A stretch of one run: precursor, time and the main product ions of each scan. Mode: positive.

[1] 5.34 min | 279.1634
high (> 25 %)	149.0211
mid (5–25 %)	150.0232, 159.0644, 162.0516, 172.0823, 184.0737, 202.0745, 229.1567, 270.1792, 275.0774

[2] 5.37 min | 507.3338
high (> 25 %)	507.3314
mid (5–25 %)	112.0497, 153.1236, 283.1595, 301.6868
low (≤ 5 %)	97.0630, 135.1093, 155.0700, 171.1426, 421.2138

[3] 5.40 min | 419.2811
high (> 25 %)	147.0534, 149.0232, 204.0456, 293.1375, 416.3806, 417.3697

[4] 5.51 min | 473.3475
high (> 25 %)	473.3454
mid (5–25 %)	108.0847, 146.0965, 169.0192, 193.0711, 214.9588, 324.2013, 383.0758, 397.2265, 403.1888

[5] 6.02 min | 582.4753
high (> 25 %)	368.3527
mid (5–25 %)	102.0940, 269.1796, 311.2975, 312.2973, 328.3123, 337.0900, 369.3547, 411.1953, 582.4808

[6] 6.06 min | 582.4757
high (> 25 %)	311.2913, 368.3522, 369.3540
mid (5–25 %)	81.0671, 85.0869, 123.1121, 312.2938, 328.3190, 347.2406, 439.3062

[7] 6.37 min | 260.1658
high (> 25 %)	260.1682
mid (5–25 %)	116.9880, 133.0504, 147.0624, 172.0659, 175.0610, 189.0714, 258.1570
low (≤ 5 %)	163.0569, 202.0839

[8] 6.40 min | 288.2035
high (> 25 %)	175.0595, 286.1759, 288.2006
mid (5–25 %)	146.0580, 176.0653, 186.0536, 188.0679, 189.0764, 202.0866, 272.1966

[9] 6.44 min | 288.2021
high (> 25 %)	175.0594, 186.0535, 286.1781, 288.2029
mid (5–25 %)	146.0666, 158.0494, 184.0737, 188.0693, 189.0885, 210.0896

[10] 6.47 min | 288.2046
high (> 25 %)	175.0600, 186.0584, 188.0704, 258.1819, 272.2011, 286.1800, 288.2062
mid (5–25 %)	147.0666, 172.0741, 202.0868

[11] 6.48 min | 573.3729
high (> 25 %)	537.3485, 538.3530, 555.3525
mid (5–25 %)	159.1171, 300.0923, 313.0947, 341.1208, 413.2246, 439.2257, 556.3604

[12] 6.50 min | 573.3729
high (> 25 %)	537.3488, 538.3495, 555.3511
mid (5–25 %)	313.1050, 314.1132, 341.1287, 411.1960, 413.2354, 439.2389, 556.3636

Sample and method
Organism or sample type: Pseudomonas aeruginosa
Mass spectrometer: microTOF LC
Study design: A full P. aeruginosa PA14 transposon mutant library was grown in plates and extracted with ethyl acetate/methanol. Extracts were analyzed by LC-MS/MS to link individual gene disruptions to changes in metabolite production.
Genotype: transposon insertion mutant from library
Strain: PA14
Extract: ethyl acetate/methanol
Project: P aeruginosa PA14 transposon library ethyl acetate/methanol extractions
